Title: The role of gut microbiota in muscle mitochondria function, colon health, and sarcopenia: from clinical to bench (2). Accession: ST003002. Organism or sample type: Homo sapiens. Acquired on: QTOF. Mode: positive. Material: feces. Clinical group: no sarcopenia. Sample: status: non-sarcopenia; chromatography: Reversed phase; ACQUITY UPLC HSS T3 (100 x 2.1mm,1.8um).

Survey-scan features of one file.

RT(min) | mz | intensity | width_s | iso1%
1.12 | 124.076 | 4.5e3 | 3 | 8
1.12 | 150.057 | 3.6e3 | 3 | -
1.12 | 219.134 | 1.5e3 | 3 | -
1.12 | 104.053 | 1.2e3 | 2 | -
1.12 | 124.040 | 3.2e4 | 2 | -
1.12 | 137.046 | 3.0e4 | 2 | 4
1.12 | 182.081 | 9.0e3 | 3 | 9
1.12 | 136.062 | 6.1e3 | 2 | -
1.12 | 226.107 | 4.5e3 | 2 | -
1.12 | 136.076 | 4.3e3 | 3 | -
1.12 | 188.128 | 4.1e3 | 2 | -
1.12 | 227.139 | 2.9e3 | 3 | -
1.12 | 180.102 | 2.2e3 | 4 | -
1.12 | 254.089 | 1.9e3 | 3 | -
1.12 | 166.123 | 1.7e3 | 4 | -
1.12 | 168.065 | 1.2e3 | 2 | -
1.12 | 152.057 | 1.1e3 | 2 | -
1.12 | 204.134 | 1.1e3 | 4 | -
1.13 | 145.133 | 3.9e3 | 3 | -
1.13 | 165.054 | 2.2e3 | 3 | -
1.13 | 159.028 | 2.1e3 | 2 | -
1.13 | 215.139 | 1.6e3 | 9 | -
1.13 | 70.066 | 1.5e3 | 5 | -
1.13 | 288.192 | 1.4e3 | 4 | -
1.14 | 265.112 | 6.4e4 | 3 | 8
1.14 | 122.072 | 4.2e4 | 3 | 6
1.14 | 144.048 | 9.2e3 | 3 | -
1.14 | 220.119 | 8.2e3 | 4 | 12
1.14 | 258.181 | 4.4e3 | 4 | 11
1.14 | 69.070 | 2.0e3 | 2 | -
1.14 | 81.045 | 1.9e3 | 3 | -
1.15 | 166.087 | 2.0e3 | 4 | -
1.16 | 215.103 | 2.0e3 | 3 | -
1.16 | 186.124 | 1.2e3 | 5 | -
1.17 | 251.975 | 4.1e3 | 6 | 8
1.17 | 164.107 | 1.6e3 | 7 | -
1.17 | 153.035 | 2.2e4 | 3 | 7
1.17 | 125.040 | 7.9e3 | 3 | 5
1.17 | 170.062 | 3.7e3 | 3 | -
1.17 | 97.045 | 3.7e3 | 3 | -
1.18 | 118.086 | 2.1e3 | 3 | -
1.19 | 159.150 | 7.2e4 | 4 | 6
1.19 | 142.123 | 3.8e3 | 5 | 10
1.19 | 140.069 | 2.1e3 | 3 | -
1.20 | 86.097 | 9.0e4 | 4 | 3
1.20 | 132.102 | 6.8e4 | 3 | 4
1.20 | 230.070 | 2.4e3 | 3 | -
1.22 | 122.096 | 2.0e4 | 7 | 8
1.22 | 229.155 | 4.2e3 | 3 | 12
1.23 | 187.155 | 1.7e3 | 4 | -
1.24 | 161.008 | 3.2e3 | 4 | -
1.24 | 107.073 | 1.4e3 | 7 | -
1.24 | 235.992 | 1.2e3 | 4 | -
1.24 | 259.129 | 1.1e3 | 4 | -
1.25 | 166.073 | 2.5e4 | 4 | 6
1.25 | 144.102 | 3.5e3 | 19 | 10
1.25 | 240.087 | 1.8e3 | 4 | -
1.25 | 156.980 | 1.3e3 | 5 | -
1.26 | 165.131 | 5.6e3 | 18 | -
1.26 | 274.107 | 1.8e3 | 4 | 16
1.26 | 210.135 | 1.3e3 | 5 | -
1.27 | 196.097 | 4.1e3 | 4 | 12
1.28 | 189.043 | 5.5e3 | 3 | 7
1.28 | 185.997 | 1.5e3 | 4 | -
1.29 | 137.046 | 2.0e4 | 4 | 5
1.29 | 291.070 | 2.8e3 | 3 | -
1.29 | 269.088 | 2.1e3 | 3 | -
1.29 | 138.092 | 2.0e3 | 6 | -
1.29 | 307.044 | 1.9e3 | 3 | -
1.29 | 406.171 | 1.1e3 | 3 | -
1.30 | 185.092 | 1.8e3 | 4 | -
1.32 | 152.057 | 3.8e3 | 4 | -
1.32 | 284.098 | 2.0e3 | 3 | -
1.32 | 156.114 | 1.3e3 | 5 | -
1.32 | 244.203 | 1.3e5 | 5 | 8
1.32 | 100.076 | 2.0e3 | 6 | -
1.36 | 182.080 | 3.0e3 | 4 | -
1.37 | 160.097 | 7.3e3 | 4 | 8
1.37 | 142.087 | 1.6e3 | 4 | -
1.40 | 229.118 | 1.8e3 | 4 | -
1.40 | 151.061 | 1.7e3 | 3 | -
1.40 | 300.144 | 1.1e3 | 9 | -
1.41 | 153.066 | 2.9e3 | 4 | -
1.41 | 86.061 | 2.6e3 | 4 | -
1.41 | 375.212 | 2.0e3 | 5 | 18
1.43 | 217.155 | 2.6e3 | 7 | 15
1.45 | 404.191 | 2.0e3 | 4 | 19
1.46 | 91.055 | 2.1e3 | 10 | -
1.48 | 121.065 | 1.2e5 | 8 | -
1.48 | 152.107 | 9.6e4 | 8 | 7
1.48 | 434.189 | 3.2e4 | 7 | 11
1.48 | 103.054 | 5.3e3 | 9 | 7
1.48 | 77.039 | 4.5e3 | 10 | 8
1.48 | 95.061 | 3.7e3 | 6 | -
1.48 | 93.070 | 2.5e3 | 9 | -
1.49 | 182.129 | 3.6e4 | 5 | 7
1.49 | 112.086 | 2.9e3 | 6 | -
1.50 | 188.107 | 1.4e3 | 9 | -
1.53 | 204.102 | 4.8e3 | 6 | 14
1.54 | 190.945 | 2.0e3 | 5 | -
1.58 | 329.127 | 2.6e3 | 7 | -
1.60 | 172.977 | 2.1e3 | 61 | -
1.62 | 180.101 | 1.5e3 | 11 | -
1.63 | 297.101 | 5.0e3 | 5 | 12
1.64 | 150.091 | 1.6e3 | 9 | -
1.66 | 114.948 | 8.6e3 | 65 | -
1.66 | 72.938 | 4.0e3 | 68 | -
1.67 | 173.961 | 1.3e4 | 59 | 6
1.67 | 157.018 | 3.8e3 | 106 | -
1.67 | 260.160 | 1.3e3 | 5 | -
1.68 | 98.976 | 5.5e4 | 107 | -
1.68 | 155.975 | 5.7e3 | 84 | -
1.68 | 158.997 | 3.8e3 | 91 | -
1.68 | 124.024 | 3.0e3 | 111 | -
1.69 | 214.987 | 3.5e3 | 63 | -
1.69 | 150.055 | 2.5e3 | 4 | -
1.69 | 242.161 | 1.2e3 | 5 | -
1.70 | 82.998 | 1.3e3 | 94 | -
1.71 | 268.104 | 5.5e4 | 3 | 7
1.71 | 136.062 | 8.9e3 | 4 | 5
1.71 | 203.139 | 1.6e3 | 6 | -
1.71 | 315.191 | 1.3e3 | 6 | -
1.71 | 170.996 | 1.1e3 | 4 | -
1.72 | 86.097 | 1.9e3 | 10 | -
1.73 | 189.124 | 2.1e3 | 5 | -
1.73 | 255.171 | 1.6e3 | 4 | 20
1.73 | 131.950 | 1.5e3 | 66 | -
1.74 | 203.059 | 2.7e3 | 3 | -
1.74 | 233.149 | 2.6e3 | 5 | -
1.76 | 319.165 | 2.9e3 | 4 | 18
1.76 | 218.117 | 1.6e3 | 5 | -
1.76 | 329.128 | 1.4e3 | 4 | -
1.76 | 281.149 | 1.3e3 | 6 | -
1.77 | 140.002 | 7.1e3 | 124 | -
1.78 | 173.165 | 8.8e3 | 4 | 9
1.78 | 297.102 | 5.5e3 | 4 | 12
1.79 | 252.109 | 5.5e3 | 3 | 23
1.81 | 120.081 | 1.2e5 | 3 | 6
1.81 | 166.087 | 9.5e4 | 3 | 6
1.81 | 103.055 | 8.7e3 | 4 | 8
1.81 | 131.049 | 3.9e3 | 3 | -
1.81 | 264.054 | 2.7e3 | 3 | 13
1.81 | 77.039 | 2.6e3 | 4 | -
1.81 | 107.049 | 2.2e3 | 3 | -
1.81 | 178.123 | 2.2e3 | 9 | 16
1.81 | 149.060 | 1.4e3 | 3 | -
1.81 | 79.055 | 1.3e3 | 4 | -
1.84 | 563.221 | 8.4e3 | 5 | 21
1.84 | 258.218 | 5.8e3 | 4 | 13
1.84 | 282.115 | 4.5e3 | 6 | 29
1.85 | 191.118 | 3.2e4 | 5 | 9
1.85 | 160.076 | 2.8e4 | 5 | 8
1.85 | 148.076 | 6.9e3 | 5 | 10
1.86 | 205.097 | 3.5e4 | 5 | 9
1.86 | 162.055 | 2.0e4 | 5 | 8
1.86 | 263.096 | 1.1e4 | 3 | 11
1.87 | 127.050 | 1.6e3 | 3 | -
1.87 | 243.134 | 1.4e3 | 5 | -
1.88 | 261.144 | 1.2e3 | 4 | -
1.89 | 154.050 | 1.4e3 | 5 | -
1.90 | 409.196 | 4.6e3 | 3 | 20
1.90 | 232.003 | 1.5e3 | 62 | -
1.91 | 187.064 | 1.2e3 | 116 | -
1.91 | 136.112 | 1.3e3 | 8 | -
1.93 | 229.154 | 1.4e3 | 5 | -
1.94 | 205.134 | 1.9e4 | 4 | 9
1.95 | 219.113 | 1.6e4 | 4 | -
1.96 | 100.076 | 1.0e4 | 4 | 5
1.96 | 203.117 | 3.7e3 | 4 | 16
1.96 | 242.113 | 1.4e3 | 4 | -
1.97 | 247.121 | 1.2e3 | 4 | -
1.98 | 379.186 | 1.2e3 | 6 | -
1.99 | 304.165 | 1.3e3 | 4 | -
2.00 | 332.149 | 1.2e3 | 4 | -
2.00 | 231.170 | 4.7e3 | 4 | 15
2.02 | 281.107 | 1.5e4 | 3 | -
2.02 | 195.122 | 2.8e3 | 3 | -
2.02 | 448.204 | 1.4e3 | 5 | -
2.03 | 217.105 | 5.1e3 | 3 | 8
2.04 | 393.202 | 1.3e3 | 4 | 25
2.05 | 220.118 | 1.1e4 | 3 | 10
2.05 | 242.100 | 3.9e3 | 3 | 11
2.05 | 196.097 | 1.8e3 | 3 | -
2.08 | 354.151 | 5.0e3 | 3 | 14
2.08 | 269.186 | 3.9e3 | 3 | 14
2.10 | 338.052 | 1.4e3 | 4 | -
2.11 | 229.154 | 1.4e3 | 18 | -
2.14 | 271.081 | 3.5e3 | 3 | 14
2.14 | 293.063 | 2.2e3 | 3 | 15
2.15 | 363.191 | 1.1e3 | 4 | -
2.15 | 181.072 | 2.2e3 | 3 | -
2.16 | 244.096 | 2.6e3 | 5 | 20
2.17 | 231.170 | 1.2e4 | 3 | 9
2.18 | 174.092 | 8.5e3 | 6 | 12
2.20 | 72.081 | 1.3e3 | 5 | -
2.20 | 230.118 | 9.4e3 | 4 | 13
2.20 | 293.160 | 1.6e3 | 4 | -
2.21 | 196.144 | 8.1e3 | 3 | 10
2.21 | 111.044 | 3.3e3 | 3 | -
2.21 | 225.073 | 1.5e3 | 3 | -
